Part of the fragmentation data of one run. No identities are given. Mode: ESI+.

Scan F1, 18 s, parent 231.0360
{"mz_values": [231.0352, 221.0511, 214.1075, 208.9970, 203.0401, 200.0442, 191.0391, 190.9866, 173.0294, 161.0287, 155.0190, 147.0139, 100.9911, 98.9754, 97.0285, 85.0286, 71.0495, 56.9653],
 "intensity_values": [100, 20, 16, 22, 12, 12, 14, 19, 10, 9, 10, 10, 9, 14, 13, 17, 11, 17]}

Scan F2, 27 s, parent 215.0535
{"mz_values": [215.0530, 198.1123, 198.0761, 197.0445, 179.0342, 173.0125, 169.0492, 168.0652, 155.0703, 151.0754, 151.0391, 140.0703, 137.0602, 123.0442, 97.0285, 95.0490, 85.0285, 81.0335],
 "intensity_values": [100, 13, 17, 26, 20, 11, 11, 12, 12, 17, 21, 13, 11, 25, 12, 12, 22, 11]}

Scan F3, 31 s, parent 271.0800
{"mz_values": [271.0792, 253.0698, 237.0392, 193.0499, 182.0579, 177.0544, 173.0122, 170.0574, 169.0492, 166.0495, 165.0551, 153.0548, 151.0390, 137.0593, 97.0284, 96.0446, 85.0286, 84.9600],
 "intensity_values": [100, 14, 15, 23, 20, 26, 19, 21, 20, 24, 17, 16, 14, 26, 19, 17, 19, 18]}

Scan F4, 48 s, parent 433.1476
{"mz_values": [433.1468, 201.0550, 175.0368, 162.8827, 140.0684],
 "intensity_values": [100, 1, 11, 1, 11]}

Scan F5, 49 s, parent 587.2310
{"mz_values": [310.0966, 309.0937, 302.1284, 301.1251],
 "intensity_values": [3, 18, 13, 100]}

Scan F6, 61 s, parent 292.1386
{"mz_values": [263.0952, 262.0896, 260.0916, 257.1011, 245.0663, 239.0919, 229.0490, 182.0811, 151.0387, 149.0598, 137.0598, 133.0648, 121.0274, 99.0440, 97.0288, 95.0490, 85.0285, 83.0494],
 "intensity_values": [100, 70, 64, 99, 63, 100, 64, 75, 69, 62, 63, 72, 51, 64, 53, 67, 91, 53]}

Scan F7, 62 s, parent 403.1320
{"mz_values": [403.1354, 394.1578, 232.9268, 140.0681],
 "intensity_values": [100, 7, 8, 68]}

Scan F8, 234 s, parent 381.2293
{"mz_values": [381.2252, 347.1847, 319.1901, 317.2107, 301.1791, 283.1692, 267.1199, 257.1534, 213.1275, 173.1323, 145.1013, 133.1011, 121.1012, 109.1013, 107.0856, 107.0491, 95.0855, 81.0699],
 "intensity_values": [100, 10, 8, 13, 15, 9, 11, 13, 11, 11, 8, 9, 9, 9, 14, 9, 9, 9]}

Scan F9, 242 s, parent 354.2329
{"mz_values": [354.2331, 335.2192, 318.2159, 273.1844, 159.1171, 145.1012, 133.1011, 125.0960, 121.1011, 119.0855, 109.1012, 107.0854, 99.0804, 95.0855, 93.0700, 81.0699, 79.0544, 67.0546],
 "intensity_values": [100, 3, 4, 3, 3, 3, 3, 3, 4, 4, 4, 3, 3, 7, 4, 5, 3, 5]}

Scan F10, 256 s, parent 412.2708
{"mz_values": [371.1832, 167.1067, 151.1112, 149.0958, 147.0441, 133.1015, 125.0962, 123.0803, 121.1010, 109.1011, 107.0858, 95.0856, 93.0699, 91.0542, 81.0700, 79.0545, 67.0546, 59.0608],
 "intensity_values": [88, 67, 57, 53, 70, 85, 68, 51, 63, 99, 93, 85, 60, 59, 92, 60, 100, 78]}

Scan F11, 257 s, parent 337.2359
{"mz_values": [337.2348, 319.2253, 319.1896, 301.2155, 273.2205, 273.1844, 167.1067, 147.1167, 133.1012, 127.0753, 123.1167, 121.1010, 109.1012, 107.0856, 99.0805, 95.0855, 93.0699, 81.0700],
 "intensity_values": [100, 45, 51, 37, 41, 43, 40, 35, 32, 47, 35, 41, 32, 50, 40, 43, 42, 54]}

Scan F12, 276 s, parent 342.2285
{"mz_values": [289.1797, 169.0862, 153.0911, 151.0753, 137.0960, 133.1010, 125.0961, 123.0805, 109.1012, 107.0855, 105.0699, 99.0805, 95.0856, 93.0700, 83.0493, 81.0700, 79.0544, 67.0546],
 "intensity_values": [51, 47, 53, 74, 51, 47, 82, 71, 69, 65, 70, 49, 100, 60, 57, 68, 49, 60]}

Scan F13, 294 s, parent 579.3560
{"mz_values": [579.3550, 351.2147, 335.2195, 299.2004, 275.1645, 267.1204, 253.1965, 125.0962, 119.0855, 109.1013, 107.0856, 97.1013, 95.0856, 93.0698, 91.0544, 83.0856, 81.0701, 67.0546],
 "intensity_values": [100, 13, 18, 11, 15, 27, 12, 22, 12, 20, 18, 11, 24, 18, 12, 14, 20, 16]}

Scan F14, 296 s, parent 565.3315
{"mz_values": [565.3387, 335.2184, 333.2060, 315.1957, 313.1789, 297.1837, 253.1956, 151.1117, 147.0805, 133.1013, 125.0961, 121.1013, 109.1014, 107.0857, 95.0857, 93.0701, 81.0701, 67.0546],
 "intensity_values": [100, 33, 28, 44, 37, 30, 32, 31, 30, 39, 35, 28, 45, 45, 59, 37, 32, 43]}

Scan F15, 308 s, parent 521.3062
{"mz_values": [521.3040, 315.1948, 299.2003, 269.1898, 253.1958, 251.1791, 250.1174, 195.0995, 133.1012, 125.0961, 121.1012, 109.1013, 107.0856, 95.0856, 93.0699, 83.0857, 81.0701, 67.0546],
 "intensity_values": [100, 69, 65, 82, 47, 44, 82, 51, 74, 50, 44, 86, 68, 91, 62, 48, 75, 57]}

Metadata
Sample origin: Mus musculus
Acquired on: Q Exactive
Study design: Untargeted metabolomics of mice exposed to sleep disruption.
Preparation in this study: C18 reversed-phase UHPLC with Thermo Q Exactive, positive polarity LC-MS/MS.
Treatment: sleep disruption (group not specified)
Method: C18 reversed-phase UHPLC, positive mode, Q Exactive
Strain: C57BL/6N
Project: ONR MouseStudy
